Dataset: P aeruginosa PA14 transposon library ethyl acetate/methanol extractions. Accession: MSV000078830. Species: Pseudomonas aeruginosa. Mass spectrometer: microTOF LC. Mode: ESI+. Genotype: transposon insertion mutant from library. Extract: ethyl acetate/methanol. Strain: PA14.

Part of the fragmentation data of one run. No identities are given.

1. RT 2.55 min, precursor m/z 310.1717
70.064 46
84.078 34
104.054 21
115.087 11
120.082 28
129.104 15
130.083 38
147.111 62
181.110 11
217.137 54
226.150 19
244.166 100
245.158 15
300.169 19

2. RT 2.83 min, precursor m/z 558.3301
70.055 5
171.147 10
227.100 5
229.153 10
259.093 5
263.137 100
264.147 10
267.710 5
276.098 5
360.193 89
361.190 13
415.216 5
427.028 5
555.286 5

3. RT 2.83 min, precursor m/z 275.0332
112.022 8
123.014 18
137.003 6
140.967 6
160.037 5
163.059 6
169.113 5
175.058 7
184.085 5
198.093 5
234.001 5
248.021 5
265.099 6
275.030 100

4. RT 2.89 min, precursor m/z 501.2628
136.074 23
155.081 25
183.150 29
204.138 28
213.087 29
217.134 25
230.113 100
233.131 37
245.132 17
252.134 40
261.124 25
301.194 24
337.226 42
408.185 16

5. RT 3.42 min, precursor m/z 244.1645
130.062 12
132.088 10
159.064 24
160.073 11
172.076 9
173.077 8
175.058 8
183.071 9
184.077 13
188.059 9
200.071 8
210.086 14
242.144 11
244.168 100

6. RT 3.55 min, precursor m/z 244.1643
97.108 6
159.065 58
160.067 10
162.055 8
172.073 18
173.085 8
175.066 14
182.107 6
184.071 12
185.080 10
186.088 9
198.083 7
199.063 7
244.168 100

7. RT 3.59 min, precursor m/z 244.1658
146.063 11
158.057 9
159.067 96
160.068 10
168.079 11
172.074 38
184.081 33
185.080 19
186.057 10
198.084 12
210.084 9
212.143 9
242.161 11
244.169 100

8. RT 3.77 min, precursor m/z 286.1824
158.060 16
159.067 40
160.074 16
162.058 36
172.074 23
175.063 50
183.066 13
184.078 30
198.094 53
199.090 16
212.098 13
268.170 15
270.181 42
286.184 100

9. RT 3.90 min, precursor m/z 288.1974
159.070 24
160.075 8
162.058 11
175.064 27
176.070 12
183.076 12
184.075 25
186.060 13
188.070 13
198.096 10
199.094 9
270.183 25
286.182 46
288.196 100

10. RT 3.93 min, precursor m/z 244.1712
145.053 3
154.073 3
158.060 4
159.067 53
160.066 5
172.075 32
173.078 3
174.089 4
175.064 5
184.076 24
185.084 10
198.095 3
242.153 24
244.169 100

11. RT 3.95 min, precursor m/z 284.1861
132.039 39
159.069 30
162.056 37
172.074 28
174.054 51
175.063 68
183.067 60
184.073 100
185.085 28
186.062 62
188.069 64
198.089 86
212.104 52
240.134 30

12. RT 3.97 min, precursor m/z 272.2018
131.074 3
159.067 29
160.071 7
162.054 3
168.080 5
172.076 17
175.064 7
184.075 27
185.082 17
186.089 8
198.090 5
199.099 4
270.185 34
272.201 100

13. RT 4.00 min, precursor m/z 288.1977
146.055 6
147.067 6
159.067 31
160.075 5
162.054 9
172.077 20
175.062 20
176.071 6
184.076 10
186.087 10
188.070 6
198.090 12
286.183 32
288.197 100

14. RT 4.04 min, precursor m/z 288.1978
130.067 5
158.056 5
159.068 23
160.075 7
162.056 11
172.076 10
175.067 8
184.075 17
186.083 11
188.072 8
189.071 5
198.089 10
286.182 24
288.199 100

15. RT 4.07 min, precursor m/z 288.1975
147.067 4
158.060 11
159.069 26
160.072 5
172.076 10
175.062 16
176.073 4
183.070 4
184.075 10
186.067 4
188.065 5
198.091 16
286.180 28
288.197 100

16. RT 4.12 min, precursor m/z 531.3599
162.043 6
168.079 7
186.080 7
202.087 9
260.167 100
261.165 42
269.120 5
270.190 75
271.182 15
272.198 84
273.207 19
274.184 15
282.146 7
347.044 8

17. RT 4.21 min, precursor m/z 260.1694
146.060 10
147.067 10
148.069 1
174.054 1
175.064 64
176.067 8
188.071 12
189.075 3
260.167 100

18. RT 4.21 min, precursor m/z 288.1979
130.061 3
158.061 7
159.067 26
162.055 11
172.076 11
174.055 3
175.062 22
183.065 5
184.074 15
188.070 5
198.091 15
199.090 4
286.180 34
288.196 100

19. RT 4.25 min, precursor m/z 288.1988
147.065 5
158.060 9
159.067 27
162.055 8
172.077 15
173.082 4
175.063 14
176.065 5
184.075 23
188.069 7
198.092 22
199.094 4
286.180 48
288.196 100

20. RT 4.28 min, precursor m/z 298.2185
144.041 9
145.076 10
158.060 15
159.066 100
160.074 13
172.075 94
173.081 13
175.058 16
183.058 11
186.091 18
198.084 8
211.110 9
283.024 9
296.203 13

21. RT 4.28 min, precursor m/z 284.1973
158.059 23
159.065 78
160.073 23
162.053 32
172.076 44
174.053 28
175.061 40
183.067 31
184.074 100
185.084 37
186.056 55
198.090 85
199.095 23
240.139 26

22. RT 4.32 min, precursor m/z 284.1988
158.060 21
159.066 53
162.055 19
172.076 29
174.054 26
175.065 21
183.066 34
184.075 100
185.083 19
186.059 47
188.071 17
198.091 87
200.069 17
284.199 23

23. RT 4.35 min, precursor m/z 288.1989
158.059 7
159.067 31
160.073 5
162.054 10
172.075 9
175.063 11
183.069 4
184.075 14
185.081 5
188.070 7
189.074 4
198.091 15
286.182 31
288.197 100

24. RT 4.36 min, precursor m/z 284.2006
146.059 16
158.057 25
159.068 68
162.055 19
172.075 34
174.055 20
175.060 24
183.066 36
184.075 100
185.085 28
186.058 43
198.091 90
226.122 18
284.200 29

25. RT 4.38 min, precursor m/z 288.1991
158.060 7
159.068 21
160.073 5
162.056 9
172.077 10
175.062 16
183.071 4
184.075 11
185.083 4
186.081 7
188.071 4
198.091 16
286.181 27
288.198 100

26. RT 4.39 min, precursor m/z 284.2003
146.060 28
158.059 34
159.067 38
162.055 17
172.076 29
174.057 20
175.061 30
183.067 38
184.075 59
185.081 22
186.061 32
198.091 100
240.141 23
284.198 22

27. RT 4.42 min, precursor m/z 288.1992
158.060 5
159.068 25
160.071 4
162.055 10
172.075 12
175.062 12
176.068 3
183.067 4
184.075 10
186.087 6
188.071 4
198.090 7
286.181 22
288.198 100

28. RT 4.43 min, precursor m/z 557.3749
166.085 4
266.148 4
270.185 100
271.188 14
272.202 77
273.205 13
274.195 5
284.192 12
285.197 8
286.179 49
287.183 12
288.195 59
372.329 4
434.210 5

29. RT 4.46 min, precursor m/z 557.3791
120.036 3
220.928 3
270.187 100
271.192 16
272.202 54
273.196 8
284.212 5
286.182 30
287.186 7
288.197 47
289.201 16
299.221 7
327.855 3
349.924 4

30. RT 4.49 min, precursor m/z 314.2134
146.059 12
158.061 17
159.067 41
160.073 18
170.102 13
172.078 17
175.064 29
176.067 10
184.071 22
189.075 11
197.086 12
212.107 10
312.200 13
314.214 100

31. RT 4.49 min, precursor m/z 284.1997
159.067 75
160.077 24
162.055 32
172.074 28
175.063 39
176.070 19
183.069 25
184.075 85
186.058 65
188.073 19
198.091 100
212.107 29
226.123 22
284.201 35

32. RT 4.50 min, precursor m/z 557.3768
187.091 4
270.188 100
271.195 18
272.202 75
273.203 9
284.204 8
286.181 48
287.184 14
288.200 49
289.198 13
298.232 4
300.189 4
333.384 5
369.887 4

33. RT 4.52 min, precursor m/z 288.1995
158.061 5
159.069 31
160.072 5
162.055 9
172.076 13
175.062 15
183.069 6
184.075 13
185.082 5
186.086 11
188.072 4
198.091 15
286.182 21
288.198 100

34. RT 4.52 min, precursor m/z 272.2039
147.065 1
159.069 31
160.072 5
168.080 5
172.076 16
173.080 4
175.062 4
184.076 32
185.083 20
186.089 5
188.071 2
198.091 2
270.187 43
272.203 100

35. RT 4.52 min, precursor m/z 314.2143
146.063 18
158.061 16
159.069 28
171.077 9
172.075 21
173.079 9
175.064 21
184.076 28
185.078 13
188.073 13
196.075 8
198.090 14
296.204 16
314.214 100

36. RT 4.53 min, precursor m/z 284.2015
158.059 31
159.068 61
162.055 36
172.076 30
175.062 31
183.068 35
184.074 97
185.084 26
186.057 49
188.069 32
198.091 100
226.124 23
240.137 21
284.199 23

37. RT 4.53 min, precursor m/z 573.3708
162.052 3
171.075 3
172.085 5
270.188 5
272.195 6
286.181 100
287.185 18
288.194 78
289.200 23
298.215 8
317.266 4
321.138 4
323.003 3
341.168 3

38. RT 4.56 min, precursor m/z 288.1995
146.059 5
158.061 5
159.068 22
160.073 4
162.055 9
172.074 7
175.063 11
183.068 5
184.076 14
185.081 4
186.085 8
198.092 15
286.180 27
288.197 100

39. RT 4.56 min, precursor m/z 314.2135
158.059 8
159.068 23
160.075 9
162.055 8
172.076 38
175.061 19
176.068 11
184.074 14
188.071 11
210.091 9
212.112 9
216.101 10
296.194 13
314.210 100

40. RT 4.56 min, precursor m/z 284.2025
146.058 17
158.059 19
159.067 57
162.054 21
172.075 29
174.054 18
175.064 17
183.067 37
184.076 98
185.084 23
186.059 56
198.091 100
199.096 16
284.202 73

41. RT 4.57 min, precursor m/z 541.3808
185.083 2
270.186 100
271.189 19
272.201 58
273.207 4

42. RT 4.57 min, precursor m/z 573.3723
120.084 5
159.063 5
188.076 6
270.190 10
272.207 20
284.198 16
286.181 100
287.183 31
288.196 74
289.204 17
298.212 18
299.234 7
300.199 7
311.176 7

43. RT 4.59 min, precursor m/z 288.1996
158.060 4
159.068 16
160.071 4
162.055 6
172.076 9
175.063 11
183.068 3
184.076 11
185.081 5
186.081 7
188.070 7
198.091 11
286.182 21
288.198 100

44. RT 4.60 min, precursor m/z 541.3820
185.083 4
270.187 87
271.190 14
272.202 100
273.204 14

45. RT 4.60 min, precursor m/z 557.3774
162.057 4
172.069 4
198.089 4
212.075 3
270.186 75
271.188 8
272.201 100
273.205 17
284.203 12
286.182 57
287.184 23
288.194 38
289.201 7
298.229 3

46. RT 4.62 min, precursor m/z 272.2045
159.069 29
160.072 4
168.082 1
172.077 17
173.082 3
184.077 10
185.081 4
186.088 2
270.186 9
272.203 100

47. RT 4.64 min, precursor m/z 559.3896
217.080 5
270.184 26
271.188 7
272.201 100
273.207 36
286.181 21
287.177 7
288.192 62
289.200 7
290.196 6
298.217 11
300.221 5
332.348 5
447.136 6

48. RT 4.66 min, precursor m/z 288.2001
146.060 3
147.067 2
158.060 3
159.068 22
160.072 2
162.054 6
172.075 7
175.063 13
176.069 2
186.087 7
188.071 3
270.185 2
286.183 7
288.197 100

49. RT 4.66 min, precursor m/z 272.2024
146.065 1
159.068 26
160.072 4
168.079 2
172.076 14
173.079 4
175.063 5
184.076 17
185.084 11
186.056 7
188.069 1
198.090 3
270.186 19
272.201 100

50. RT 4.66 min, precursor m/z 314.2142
159.068 40
162.057 11
172.075 35
175.060 17
184.075 29
185.081 17
186.086 10
188.073 13
196.078 9
198.091 15
210.090 10
216.105 8
312.193 10
314.211 100

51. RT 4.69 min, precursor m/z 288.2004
146.060 3
147.068 2
158.061 4
159.069 32
160.072 3
162.055 9
172.077 8
175.063 14
176.067 2
186.086 9
188.072 4
214.123 2
286.184 5
288.199 100

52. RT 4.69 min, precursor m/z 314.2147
159.068 41
160.076 14
162.055 11
172.075 43
173.080 9
175.062 14
183.067 11
184.075 18
186.083 9
188.072 16
198.094 10
216.100 12
296.199 10
314.212 100

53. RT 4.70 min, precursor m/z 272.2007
116.047 3
146.061 4
159.069 23
160.067 14
168.079 6
172.076 23
173.076 3
175.063 13
184.076 29
185.084 18
187.058 3
188.075 8
270.185 25
272.200 100

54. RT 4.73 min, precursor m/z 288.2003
147.067 2
158.060 4
159.069 33
160.071 3
162.055 7
172.075 9
173.081 2
175.063 13
176.069 2
186.085 9
188.072 4
270.186 2
286.183 6
288.198 100

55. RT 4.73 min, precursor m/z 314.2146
158.058 7
159.067 30
160.074 13
162.055 9
172.076 37
174.056 7
175.062 17
183.071 6
184.075 16
185.083 6
188.069 17
198.092 7
216.102 5
314.212 100

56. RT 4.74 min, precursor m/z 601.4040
159.067 5
185.085 4
212.103 4
245.108 6
260.172 4
286.174 8
288.196 72
289.204 11
312.196 14
313.185 5
314.214 100
315.210 29
316.097 6
391.158 4

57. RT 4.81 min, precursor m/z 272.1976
130.070 6
159.066 21
160.074 15
172.075 16
174.048 6
175.062 20
184.074 29
185.089 18
186.085 7
188.082 10
199.094 6
202.087 6
270.186 41
272.199 100

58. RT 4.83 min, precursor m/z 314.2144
146.059 15
158.059 10
159.068 29
160.073 8
162.053 12
172.075 26
174.057 10
175.059 31
184.076 29
185.083 8
186.087 8
188.071 15
198.091 15
314.211 100

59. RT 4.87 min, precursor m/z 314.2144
146.060 14
158.061 10
159.068 31
160.075 11
172.075 33
174.057 7
175.061 26
184.074 26
185.081 8
186.081 7
188.071 17
198.089 8
202.085 9
314.213 100

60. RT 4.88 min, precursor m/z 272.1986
132.054 9
159.065 97
160.072 29
168.079 9
174.056 19
184.073 36
185.081 10
186.068 12
188.071 16
198.084 19
199.108 10
200.072 10
270.185 36
272.197 100

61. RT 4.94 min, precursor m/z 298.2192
159.068 19
160.075 5
168.080 6
172.075 24
173.085 4
184.075 25
185.081 13
186.089 4
187.090 2
198.095 4
210.087 4
212.106 3
296.198 3
298.216 100

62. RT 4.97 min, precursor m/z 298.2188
158.059 2
159.068 21
160.073 7
168.078 4
172.075 15
173.085 3
184.076 29
185.083 20
186.088 10
198.090 2
210.089 2
211.099 2
296.198 4
298.216 100

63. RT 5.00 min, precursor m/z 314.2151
146.060 7
159.068 41
160.073 10
162.055 9
172.076 25
174.056 8
175.061 28
176.068 8
184.075 14
188.071 13
198.089 9
202.087 7
312.225 7
314.211 100

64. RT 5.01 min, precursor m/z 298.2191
158.059 2
159.069 24
160.074 3
168.081 5
172.075 21
173.079 2
183.069 3
184.075 28
185.084 20
186.087 3
198.091 7
211.098 2
296.199 5
298.216 100

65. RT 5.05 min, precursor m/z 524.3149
85.029 10
116.989 9
183.101 9
187.064 9
211.131 50
212.140 12
263.046 7
305.123 9
316.233 8
357.186 100
381.260 84
382.258 12
391.170 9
457.192 9

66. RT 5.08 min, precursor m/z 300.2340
158.055 2
159.067 26
160.071 2
168.080 4
172.076 18
173.082 3
184.075 28
185.082 13
186.093 8
198.089 4
199.095 1
243.157 2
298.218 70
300.233 100

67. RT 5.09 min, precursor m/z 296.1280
142.067 5
145.053 7
159.067 28
168.077 24
172.080 18
173.082 13
184.076 100
185.083 76
186.092 10
198.086 20
210.084 7
226.131 5
228.139 6
286.812 5

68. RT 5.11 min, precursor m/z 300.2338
159.067 23
160.071 3
168.080 1
172.075 18
173.080 3
174.081 1
184.075 21
185.082 9
186.090 6
187.099 1
198.089 2
199.101 1
298.218 41
300.232 100

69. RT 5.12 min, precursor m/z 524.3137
81.068 9
153.131 21
169.047 10
171.138 8
185.012 7
187.060 16
201.110 8
211.132 67
281.133 8
287.114 11
357.188 98
358.183 11
381.263 100
382.263 9

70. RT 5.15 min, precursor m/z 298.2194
158.062 1
159.068 17
160.074 3
168.082 4
172.076 15
173.081 3
176.072 1
184.075 36
185.083 21
186.089 5
187.093 1
198.092 3
199.102 1
298.217 100

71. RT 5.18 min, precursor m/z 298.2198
146.060 1
159.068 25
160.074 2
168.079 6
171.065 1
172.076 23
173.080 4
184.076 42
185.082 27
186.090 7
198.091 3
200.109 1
212.105 1
298.217 100

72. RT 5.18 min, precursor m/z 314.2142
146.059 8
159.067 33
162.055 16
172.077 19
174.054 9
175.062 33
176.072 9
184.076 17
185.081 10
188.073 12
198.092 13
212.103 10
312.210 8
314.212 100

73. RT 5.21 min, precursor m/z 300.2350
159.068 18
160.072 4
168.082 1
172.077 16
173.079 4
174.083 1
184.075 12
185.083 7
186.089 3
198.091 1
200.104 1
214.124 1
298.217 30
300.233 100

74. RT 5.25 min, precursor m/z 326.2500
146.031 7
159.067 22
160.070 6
172.075 31
173.084 9
183.070 9
184.075 25
185.084 7
186.091 4
198.092 27
199.095 7
210.093 4
324.233 46
326.250 100

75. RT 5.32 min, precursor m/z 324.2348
158.062 4
159.066 27
160.074 8
168.079 3
172.075 61
173.085 5
184.074 36
185.082 18
186.089 12
190.035 4
198.090 42
199.097 12
200.100 5
324.233 100

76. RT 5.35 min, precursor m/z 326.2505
159.068 17
160.072 9
172.076 47
173.081 8
183.068 5
184.074 23
185.078 5
186.088 8
198.092 22
199.096 5
200.108 4
210.090 3
324.233 47
326.247 100

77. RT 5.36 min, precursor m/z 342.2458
159.067 24
162.054 11
172.074 18
174.055 6
175.058 13
184.074 13
186.096 10
198.093 13
200.108 11
226.131 7
322.220 7
324.228 13
340.228 15
342.242 100

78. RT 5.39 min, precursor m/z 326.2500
146.029 3
159.068 14
160.075 4
168.081 3
172.076 36
173.081 15
184.075 15
185.085 7
186.094 5
198.091 15
228.139 3
284.238 3
324.234 41
326.248 100

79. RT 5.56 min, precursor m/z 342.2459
159.067 10
160.073 8
172.075 20
175.063 11
176.056 4
184.076 6
188.072 8
199.089 4
210.095 6
244.127 6
324.233 5
325.216 4
340.240 6
342.241 100

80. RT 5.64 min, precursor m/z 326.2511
120.042 11
132.083 10
147.117 9
159.067 19
160.070 12
173.054 8
184.071 30
185.081 15
187.095 11
190.034 12
198.084 9
213.125 9
239.246 9
326.248 100

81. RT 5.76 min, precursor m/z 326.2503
111.041 8
148.023 13
159.068 29
168.066 7
171.987 7
172.074 15
173.085 7
184.072 31
185.083 16
187.089 7
190.030 17
200.062 7
288.205 8
326.246 100

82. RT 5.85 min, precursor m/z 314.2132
139.119 15
146.058 48
147.125 11
158.060 11
159.079 9
175.064 69
184.068 10
186.089 11
188.070 33
189.069 33
191.078 11
273.179 15
312.189 11
314.217 100

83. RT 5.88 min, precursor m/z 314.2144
142.059 36
159.054 34
173.073 33
174.047 27
175.062 100
176.059 39
186.048 38
188.071 25
202.087 50
212.065 39
216.094 37
253.136 30
271.205 32
312.194 35

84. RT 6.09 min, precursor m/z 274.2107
145.045 8
146.056 10
147.071 8
159.082 11
162.051 7
174.093 7
175.063 13
191.051 7
215.130 9
258.184 39
259.192 11
260.203 7
272.198 21
274.213 100

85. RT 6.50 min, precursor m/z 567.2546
71.083 8
192.057 7
251.051 12
270.189 8
282.285 11
286.188 8
294.062 100
295.066 28
299.040 8
345.110 8
368.339 11
409.315 9
468.256 10
567.248 34

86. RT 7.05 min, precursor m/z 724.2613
415.107 2
667.204 6
668.216 2
669.196 3
683.234 38
684.247 16
685.236 14
685.439 100
686.236 4
686.441 29

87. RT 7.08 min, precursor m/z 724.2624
359.058 2
433.118 2
667.207 3
668.210 2
683.234 25
684.239 8
685.227 11
685.437 100
686.230 3
686.442 22
687.427 2

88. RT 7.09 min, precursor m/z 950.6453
286.182 100
287.187 17
288.195 87
289.201 18
290.204 4

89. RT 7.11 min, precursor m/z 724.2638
415.112 2
495.266 2
667.206 6
683.235 15
684.242 6
685.231 9
685.442 100
686.445 28
687.442 3

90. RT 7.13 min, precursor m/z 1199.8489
537.398 100
538.400 32
539.399 9
577.338 2
685.442 11
686.446 5

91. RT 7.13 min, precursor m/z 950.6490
286.181 100
287.185 20
288.197 96
289.203 15
290.200 3
